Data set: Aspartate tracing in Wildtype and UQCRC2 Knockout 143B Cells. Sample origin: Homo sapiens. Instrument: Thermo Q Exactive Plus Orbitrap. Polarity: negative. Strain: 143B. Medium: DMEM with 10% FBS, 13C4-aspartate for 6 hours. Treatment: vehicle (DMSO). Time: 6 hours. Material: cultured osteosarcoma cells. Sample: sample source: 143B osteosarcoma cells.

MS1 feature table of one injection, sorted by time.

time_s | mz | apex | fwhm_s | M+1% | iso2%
275 | 179.070 | 2.6e4 | 7 | - | -
275 | 338.062 | 2.5e4 | 27 | - | -
275 | 225.092 | 2.3e4 | 10 | - | -
275 | 96.044 | 2.2e4 | 9 | - | -
276 | 670.284 | 6.0e4 | 19 | - | -
276 | 352.068 | 2.4e4 | 14 | - | -
277 | 195.138 | 3.9e4 | 59 | - | -
277 | 392.068 | 3.7e4 | 32 | - | -
277 | 530.279 | 3.4e4 | 33 | - | -
277 | 74.992 | 3.1e4 | 10 | - | -
277 | 156.138 | 2.9e4 | 14 | - | -
277 | 170.089 | 2.8e4 | 22 | - | -
277 | 136.890 | 2.7e4 | 6 | - | -
277 | 323.080 | 2.7e4 | 33 | - | -
277 | 102.063 | 2.2e4 | 10 | - | -
278 | 89.042 | 3.1e4 | 7 | - | -
278 | 93.000 | 3.1e4 | 55 | - | -
278 | 307.112 | 3.8e4 | 25 | 33 | -
280 | 319.030 | 5.0e4 | 21 | - | -
280 | 114.935 | 4.8e4 | 7 | - | -
280 | 217.997 | 4.3e4 | 7 | - | -
280 | 133.050 | 4.3e4 | 23 | - | -
280 | 330.086 | 3.0e4 | 16 | - | -
280 | 144.073 | 2.8e4 | 6 | - | -
280 | 165.091 | 2.6e4 | 7 | - | -
281 | 145.050 | 1.3e5 | 16 | - | -
281 | 204.087 | 6.7e4 | 20 | - | -
281 | 121.051 | 6.3e4 | 23 | - | -
281 | 108.020 | 4.9e4 | 6 | - | -
281 | 123.080 | 3.5e4 | 13 | - | -
281 | 187.060 | 3.5e4 | 12 | - | -
281 | 100.003 | 3.4e4 | 23 | - | -
281 | 211.170 | 3.2e4 | 23 | - | -
281 | 151.050 | 2.8e4 | 6 | - | -
281 | 163.075 | 2.6e4 | 12 | - | -
281 | 202.071 | 2.6e4 | 16 | - | -
283 | 112.050 | 1.3e5 | 19 | - | -
283 | 303.081 | 1.3e5 | 33 | - | -
283 | 130.040 | 5.2e4 | 13 | - | -
283 | 405.151 | 2.5e4 | 12 | 22 | -
283 | 399.057 | 2.5e4 | 32 | - | -
283 | 85.998 | 2.3e4 | 7 | - | -
284 | 83.024 | 1.7e5 | 29 | - | -
284 | 157.117 | 5.7e4 | 6 | - | -
284 | 170.081 | 4.5e4 | 43 | - | -
284 | 158.128 | 3.9e4 | 7 | - | -
284 | 125.898 | 3.9e4 | 9 | - | -
284 | 144.055 | 3.2e4 | 7 | - | -
284 | 120.044 | 2.8e4 | 35 | - | -
284 | 139.039 | 2.6e4 | 6 | - | -
284 | 699.130 | 2.5e4 | 10 | - | -
285 | 148.050 | 5.9e4 | 26 | - | -
285 | 192.102 | 4.8e4 | 207 | - | -
285 | 282.102 | 4.0e4 | 9 | - | -
285 | 153.055 | 2.8e4 | 17 | - | -
285 | 79.956 | 2.6e4 | 22 | - | -
287 | 405.164 | 9.5e4 | 10 | 22 | -
287 | 157.116 | 9.3e4 | 16 | - | -
287 | 114.935 | 6.5e4 | 7 | - | -
287 | 134.035 | 5.2e4 | 23 | - | -
287 | 164.063 | 5.0e4 | 10 | - | -
287 | 157.131 | 3.8e4 | 46 | - | -
287 | 166.077 | 3.2e4 | 16 | - | -
287 | 238.001 | 2.8e4 | 20 | - | -
287 | 150.055 | 2.7e4 | 9 | - | -
287 | 157.111 | 2.7e4 | 7 | - | -
287 | 157.186 | 2.5e4 | 23 | - | -
287 | 186.120 | 2.4e4 | 9 | - | -
287 | 139.112 | 2.4e4 | 7 | - | -
287 | 197.081 | 2.3e4 | 9 | - | -
288 | 115.039 | 2.0e5 | 10 | - | -
288 | 156.065 | 5.2e4 | 299 | - | -
288 | 118.040 | 4.3e4 | 14 | - | -
288 | 184.097 | 2.9e4 | 12 | - | -
288 | 109.028 | 2.8e4 | 9 | - | -
288 | 112.998 | 2.6e4 | 12 | - | -
288 | 207.138 | 2.6e4 | 12 | - | -
289 | 369.130 | 2.3e4 | 19 | - | -
290 | 130.050 | 1.8e5 | 25 | - | -
290 | 144.065 | 4.0e4 | 85 | - | -
290 | 72.008 | 3.9e4 | 56 | - | -
290 | 88.003 | 3.4e4 | 55 | - | -
290 | 187.107 | 3.2e4 | 26 | - | -
290 | 118.050 | 3.2e4 | 12 | - | -
290 | 129.037 | 3.0e4 | 13 | - | -
290 | 136.890 | 3.0e4 | 16 | - | -
290 | 190.036 | 2.9e4 | 12 | - | -
290 | 166.061 | 2.4e4 | 16 | - | -
291 | 216.087 | 1.6e5 | 22 | - | -
291 | 157.115 | 8.0e4 | 26 | - | -
291 | 114.935 | 6.1e4 | 6 | - | -
291 | 385.070 | 4.9e4 | 14 | - | -
291 | 125.899 | 4.1e4 | 7 | - | -
291 | 100.932 | 3.1e4 | 16 | - | -
291 | 139.039 | 2.6e4 | 6 | - | -
291 | 165.068 | 2.4e4 | 12 | - | -
291 | 133.086 | 2.4e4 | 16 | - | -
291 | 157.057 | 2.2e4 | 6 | - | -
291 | 351.132 | 1.7e5 | 14 | 21 | -
291 | 375.159 | 1.2e5 | 18 | 19 | -
291 | 338.037 | 5.1e4 | 16 | 13 | -
293 | 121.039 | 2.0e5 | 9 | - | -
293 | 146.045 | 1.5e5 | 22 | - | -
293 | 204.063 | 7.8e4 | 16 | - | -
293 | 81.044 | 4.1e4 | 32 | - | -
293 | 113.096 | 2.4e4 | 17 | - | -
293 | 353.115 | 7.3e4 | 17 | 18 | -
294 | 175.061 | 2.6e4 | 9 | - | -
294 | 536.272 | 2.3e4 | 64 | - | -
294 | 208.097 | 2.2e4 | 6 | - | -
295 | 157.117 | 7.5e4 | 7 | - | -
295 | 82.040 | 4.5e4 | 32 | - | -
295 | 124.050 | 3.9e4 | 14 | - | -
295 | 182.053 | 3.8e4 | 25 | - | -
295 | 107.024 | 3.1e4 | 9 | - | -
295 | 187.061 | 3.1e4 | 9 | - | -
295 | 115.919 | 3.0e4 | 14 | - | -
295 | 162.066 | 2.7e4 | 7 | - | -
295 | 130.058 | 2.4e4 | 10 | - | -
296 | 288.120 | 3.1e4 | 33 | - | -
297 | 82.953 | 1.3e5 | 28 | - | -
297 | 249.049 | 9.0e4 | 19 | 16 | -
297 | 125.899 | 6.5e4 | 6 | - | -
297 | 184.097 | 3.4e4 | 7 | - | -
297 | 91.039 | 2.5e4 | 14 | - | -
297 | 149.060 | 2.5e4 | 16 | - | -
298 | 137.060 | 1.4e5 | 228 | - | -
298 | 84.950 | 4.1e4 | 26 | - | -
298 | 134.046 | 3.6e4 | 17 | - | -
298 | 93.030 | 3.4e4 | 19 | - | -
298 | 163.039 | 3.2e4 | 29 | - | -
298 | 79.956 | 3.2e4 | 9 | - | -
298 | 166.086 | 2.5e4 | 10 | - | -
298 | 207.102 | 2.3e4 | 6 | - | -
300 | 108.020 | 4.4e4 | 10 | - | -
300 | 172.061 | 3.4e4 | 26 | - | -
300 | 191.107 | 3.1e4 | 36 | - | -
300 | 111.080 | 2.6e4 | 27 | - | -
300 | 149.008 | 2.3e4 | 9 | - | -
300 | 105.054 | 2.2e4 | 7 | - | -
301 | 99.080 | 3.5e4 | 25 | - | -
301 | 84.989 | 2.7e4 | 22 | - | -
301 | 109.028 | 2.7e4 | 28 | - | -
303 | 105.044 | 6.4e4 | 6 | - | -
303 | 183.065 | 2.6e4 | 23 | - | -
304 | 114.935 | 6.8e4 | 29 | - | -
304 | 150.001 | 4.6e4 | 65 | - | -
304 | 187.060 | 2.8e4 | 7 | - | -
304 | 201.149 | 2.4e4 | 25 | - | -
304 | 157.186 | 2.2e4 | 9 | - | -
306 | 125.899 | 5.3e4 | 10 | - | -
306 | 144.073 | 2.7e4 | 23 | - | -
307 | 127.014 | 4.3e4 | 139 | - | -
307 | 152.070 | 3.4e4 | 155 | - | -
307 | 149.060 | 2.8e4 | 22 | - | -
307 | 211.097 | 2.5e4 | 9 | - | -
307 | 149.096 | 2.4e4 | 22 | - | -
307 | 113.096 | 2.4e4 | 6 | - | -
309 | 198.953 | 3.4e4 | 17 | - | -
309 | 294.179 | 2.7e4 | 61 | - | -
309 | 178.086 | 2.6e4 | 15 | - | -
309 | 157.058 | 2.5e4 | 54 | - | -
309 | 85.998 | 2.3e4 | 6 | - | -
310 | 105.044 | 4.6e4 | 4 | - | -
310 | 150.066 | 4.0e4 | 6 | - | -
310 | 130.040 | 3.8e4 | 6 | - | -
311 | 108.020 | 4.3e4 | 6 | - | -
311 | 312.011 | 3.9e4 | 29 | - | -
311 | 93.030 | 3.5e4 | 13 | - | -
311 | 191.107 | 2.3e4 | 6 | - | -
311 | 102.063 | 2.2e4 | 12 | - | -
313 | 125.899 | 4.7e4 | 7 | - | -
313 | 139.039 | 2.9e4 | 13 | - | -
313 | 186.157 | 2.7e4 | 43 | - | -
313 | 227.071 | 2.4e4 | 4 | - | -
313 | 186.084 | 2.3e4 | 10 | - | -
314 | 204.912 | 2.6e4 | 6 | - | -
316 | 158.128 | 3.5e4 | 6 | - | -
316 | 97.064 | 2.5e4 | 36 | - | -
317 | 157.116 | 7.9e4 | 17 | - | -
317 | 343.072 | 5.3e4 | 29 | - | -
317 | 237.871 | 4.8e4 | 33 | - | -
317 | 117.927 | 4.7e4 | 65 | - | -
317 | 153.054 | 2.9e4 | 36 | - | -
317 | 272.018 | 2.7e4 | 34 | - | -
317 | 328.045 | 2.6e4 | 13 | - | -
317 | 111.080 | 2.6e4 | 17 | - | -
319 | 145.050 | 1.7e5 | 6 | - | -
319 | 120.055 | 9.7e4 | 6 | - | -
319 | 99.019 | 4.0e4 | 20 | - | -
319 | 119.034 | 3.6e4 | 48 | - | -
319 | 173.045 | 3.6e4 | 7 | - | -
319 | 187.060 | 3.6e4 | 39 | - | -
319 | 134.046 | 3.2e4 | 16 | - | -
319 | 177.091 | 2.8e4 | 22 | - | -
319 | 199.072 | 2.4e4 | 9 | - | -
319 | 128.070 | 2.2e4 | 17 | - | -
319 | 395.090 | 2.3e4 | 41 | - | -
320 | 168.049 | 1.5e5 | 290 | - | -
320 | 80.964 | 1.5e5 | 196 | - | -
320 | 222.043 | 4.4e4 | 18 | - | -
320 | 197.081 | 2.5e4 | 9 | - | -
322 | 132.866 | 1.4e5 | 6 | - | -
322 | 139.006 | 8.1e4 | 90 | - | -
322 | 157.116 | 7.0e4 | 19 | - | -
322 | 125.899 | 5.8e4 | 9 | - | -
322 | 99.924 | 4.3e4 | 33 | - | -
322 | 198.953 | 3.1e4 | 13 | - | -
322 | 381.203 | 2.8e4 | 23 | - | -
322 | 113.034 | 2.6e4 | 12 | - | -
322 | 167.053 | 2.5e4 | 10 | - | -
322 | 112.998 | 2.2e4 | 6 | - | -
322 | 94.992 | 2.2e4 | 15 | - | -
323 | 116.034 | 6.0e4 | 28 | - | -
323 | 143.914 | 4.1e4 | 32 | - | -
323 | 164.107 | 3.4e4 | 48 | - | -
323 | 93.030 | 3.2e4 | 14 | - | -
323 | 156.138 | 3.1e4 | 91 | - | -
323 | 187.107 | 2.8e4 | 22 | - | -
323 | 165.091 | 2.5e4 | 36 | - | -
325 | 258.920 | 3.3e4 | 58 | - | -
325 | 237.134 | 2.6e4 | 14 | - | -
325 | 322.174 | 2.4e4 | 23 | - | -
325 | 238.870 | 5.0e4 | 32 | - | -
326 | 235.121 | 8.5e4 | 65 | - | -
326 | 139.006 | 7.6e4 | 14 | - | -
326 | 199.037 | 5.0e4 | 12 | - | -
326 | 226.108 | 3.4e4 | 25 | - | -
326 | 258.109 | 3.3e4 | 16 | - | -
326 | 115.919 | 3.3e4 | 16 | - | -
326 | 170.066 | 3.0e4 | 6 | - | -
326 | 183.066 | 2.8e4 | 32 | - | -
326 | 172.097 | 2.8e4 | 30 | - | -
326 | 227.092 | 2.7e4 | 42 | - | -
326 | 159.029 | 2.6e4 | 16 | - | -
326 | 157.187 | 2.5e4 | 26 | - | -
326 | 178.086 | 2.2e4 | 7 | - | -
326 | 246.057 | 2.2e4 | 14 | - | -
327 | 194.905 | 1.8e5 | 55 | - | -
327 | 206.046 | 1.1e5 | 54 | - | -
327 | 240.870 | 7.1e4 | 30 | - | -
327 | 118.050 | 3.7e4 | 29 | - | -
327 | 201.087 | 3.7e4 | 16 | - | -
327 | 242.872 | 3.6e4 | 28 | - | -
327 | 214.188 | 3.0e4 | 26 | - | -
327 | 180.991 | 3.0e4 | 16 | - | -
327 | 228.070 | 2.8e4 | 26 | - | -
327 | 215.092 | 2.6e4 | 6 | - | -
327 | 204.017 | 2.5e4 | 13 | - | -
328 | 283.164 | 1.5e5 | 18 | 16 | -
328 | 341.175 | 1.4e5 | 20 | - | -
328 | 234.872 | 4.0e4 | 33 | - | -
328 | 381.155 | 3.3e4 | 33 | - | -
328 | 319.130 | 3.0e4 | 16 | - | -
328 | 270.975 | 2.7e4 | 14 | - | -
328 | 386.182 | 2.6e4 | 21 | - | -
328 | 310.129 | 2.5e4 | 25 | - | -
329 | 108.020 | 4.5e4 | 6 | - | -
329 | 125.899 | 4.1e4 | 6 | - | -
329 | 304.052 | 3.2e4 | 14 | - | -
329 | 99.080 | 2.7e4 | 28 | - | -
329 | 126.018 | 2.2e4 | 10 | - | -
329 | 94.992 | 2.2e4 | 9 | - | -
329 | 317.101 | 7.9e4 | 16 | - | -
330 | 377.142 | 8.8e4 | 61 | - | -
330 | 215.064 | 7.0e4 | 29 | - | -
330 | 188.077 | 6.5e4 | 28 | - | -
330 | 148.050 | 5.1e4 | 29 | - | -
330 | 215.128 | 4.1e4 | 94 | - | -
330 | 107.043 | 4.0e4 | 6 | - | -
330 | 150.066 | 3.7e4 | 7 | - | -
330 | 81.044 | 3.2e4 | 13 | - | -
330 | 330.130 | 2.6e4 | 26 | - | -
330 | 99.019 | 2.4e4 | 23 | - | -
331 | 319.097 | 3.3e4 | 14 | - | -
332 | 172.957 | 1.7e5 | 30 | - | -
332 | 154.946 | 9.1e4 | 26 | - | -
332 | 187.041 | 6.2e4 | 12 | - | -
332 | 132.090 | 4.8e4 | 32 | - | -
332 | 170.078 | 4.3e4 | 13 | - | -
332 | 226.083 | 4.1e4 | 13 | - | -
332 | 131.083 | 3.9e4 | 16 | - | -
332 | 166.061 | 2.8e4 | 13 | - | -
332 | 113.034 | 2.4e4 | 17 | - | -
332 | 342.178 | 2.3e4 | 20 | - | -
333 | 146.045 | 9.4e4 | 16 | - | -
333 | 239.871 | 3.1e4 | 17 | - | -
333 | 158.128 | 2.8e4 | 7 | - | -
335 | 229.082 | 4.3e4 | 12 | - | -
335 | 105.018 | 3.1e4 | 64 | - | -
335 | 198.953 | 2.5e4 | 13 | - | -
335 | 122.966 | 2.3e4 | 12 | - | -
335 | 173.045 | 2.2e4 | 10 | - | -
336 | 157.116 | 6.3e4 | 10 | - | -
336 | 125.899 | 4.3e4 | 7 | - | -
336 | 79.956 | 3.2e4 | 33 | - | -
336 | 236.870 | 3.1e4 | 35 | - | -
336 | 133.086 | 2.8e4 | 33 | - | -
336 | 187.107 | 2.4e4 | 9 | - | -
338 | 355.097 | 6.9e4 | 44 | - | -
338 | 114.935 | 5.3e4 | 13 | - | -
338 | 235.039 | 5.0e4 | 15 | - | -
338 | 143.914 | 3.6e4 | 17 | - | -
338 | 159.029 | 3.2e4 | 17 | - | -
338 | 184.097 | 3.1e4 | 70 | - | -
338 | 163.075 | 2.6e4 | 62 | - | -
338 | 186.084 | 2.5e4 | 16 | - | -
338 | 170.089 | 2.4e4 | 13 | - | -
339 | 130.094 | 1.7e5 | 33 | - | -
339 | 105.044 | 4.7e4 | 22 | - | -
339 | 136.050 | 4.3e4 | 17 | - | -
339 | 201.076 | 3.1e4 | 42 | - | -
339 | 115.002 | 3.1e4 | 32 | - | -
339 | 189.077 | 3.1e4 | 9 | - | -
339 | 111.080 | 2.8e4 | 13 | - | -
339 | 175.061 | 2.7e4 | 7 | - | -
339 | 152.001 | 2.3e4 | 9 | - | -
340 | 107.035 | 2.0e5 | 17 | - | -
340 | 157.116 | 7.8e4 | 16 | - | -
340 | 121.051 | 5.8e4 | 19 | - | -
340 | 91.029 | 5.5e4 | 51 | - | -
340 | 108.020 | 4.5e4 | 6 | - | -
340 | 134.035 | 4.4e4 | 19 | - | -
340 | 195.138 | 4.3e4 | 14 | - | -
340 | 130.080 | 3.9e4 | 6 | - | -
340 | 150.066 | 3.6e4 | 9 | - | -
340 | 93.030 | 3.1e4 | 6 | - | -
340 | 181.122 | 2.7e4 | 16 | - | -
340 | 254.075 | 2.3e4 | 23 | - | -
342 | 118.040 | 6.1e4 | 19 | - | -
343 | 148.042 | 7.8e4 | 6 | - | -
343 | 92.020 | 2.2e4 | 10 | - | -
343 | 94.992 | 2.2e4 | 6 | - | -
345 | 199.072 | 4.1e4 | 19 | - | -
345 | 243.899 | 4.0e4 | 7 | - | -
345 | 238.094 | 2.7e4 | 13 | - | -
345 | 149.060 | 2.7e4 | 26 | - | -
345 | 251.032 | 4.1e4 | 13 | - | -
346 | 150.016 | 2.0e5 | 9 | - | -
346 | 130.091 | 5.8e4 | 25 | - | -
346 | 244.897 | 3.2e4 | 5 | - | -
346 | 116.933 | 2.7e4 | 36 | - | -
346 | 215.164 | 2.3e4 | 6 | - | -
348 | 209.948 | 1.3e5 | 13 | - | -
348 | 317.078 | 8.3e4 | 23 | - | -
348 | 128.029 | 6.8e4 | 6 | - | -
348 | 125.899 | 5.0e4 | 13 | - | -
348 | 322.069 | 4.2e4 | 12 | - | -
348 | 105.054 | 2.8e4 | 38 | - | -
348 | 448.179 | 2.6e4 | 16 | - | -
349 | 273.076 | 1.3e5 | 25 | - | -
349 | 190.009 | 6.1e4 | 25 | - | -
349 | 161.912 | 4.2e4 | 19 | - | -
349 | 126.055 | 4.2e4 | 264 | - | -
349 | 118.040 | 4.0e4 | 7 | - | -
349 | 302.060 | 3.5e4 | 13 | - | -
349 | 128.027 | 3.4e4 | 17 | - | -
349 | 211.170 | 3.3e4 | 49 | - | -
349 | 144.073 | 3.0e4 | 42 | - | -
349 | 280.078 | 2.9e4 | 9 | - | -
349 | 247.093 | 2.4e4 | 14 | - | -
349 | 315.049 | 4.8e4 | 12 | 8 | -
351 | 114.935 | 6.0e4 | 16 | - | -
351 | 156.110 | 3.2e4 | 29 | - | -
351 | 115.919 | 2.9e4 | 14 | - | -
351 | 211.946 | 2.5e4 | 7 | - | -
351 | 198.113 | 2.5e4 | 23 | - | -
352 | 176.055 | 9.2e4 | 14 | - | -
352 | 129.031 | 6.1e4 | 16 | - | -
352 | 168.014 | 5.0e4 | 22 | - | -
352 | 125.899 | 4.0e4 | 7 | - | -
352 | 128.080 | 3.2e4 | 10 | - | -
352 | 267.073 | 2.7e4 | 16 | - | -
353 | 123.901 | 1.6e5 | 130 | - | -
353 | 133.051 | 6.2e4 | 22 | - | -
353 | 107.933 | 3.1e4 | 46 | - | -
353 | 149.008 | 2.8e4 | 9 | - | -
353 | 388.115 | 2.4e4 | 14 | - | -
353 | 180.991 | 2.3e4 | 9 | - | -
354 | 227.960 | 9.9e4 | 16 | - | -
355 | 116.078 | 1.5e5 | 65 | - | -
355 | 157.115 | 9.1e4 | 16 | - | -
355 | 333.006 | 4.3e4 | 13 | - | -
355 | 301.041 | 4.2e4 | 13 | - | -
355 | 137.023 | 3.9e4 | 206 | - | -
355 | 119.034 | 3.9e4 | 59 | - | -
355 | 187.107 | 3.3e4 | 33 | - | -
355 | 234.994 | 2.4e4 | 18 | - | -
355 | 295.033 | 3.4e4 | 13 | - | -
356 | 100.039 | 5.6e4 | 28 | - | -
356 | 109.028 | 3.3e4 | 35 | - | -
356 | 247.994 | 3.2e4 | 15 | - | -
356 | 157.133 | 2.8e4 | 9 | - | -
356 | 335.001 | 2.6e4 | 13 | - | -
356 | 179.070 | 2.6e4 | 9 | - | -
356 | 191.107 | 2.4e4 | 12 | - | -
358 | 157.129 | 7.6e4 | 4 | - | -
358 | 165.990 | 5.4e4 | 20 | - | -
358 | 108.020 | 5.1e4 | 20 | - | -
358 | 155.009 | 4.6e4 | 17 | - | -
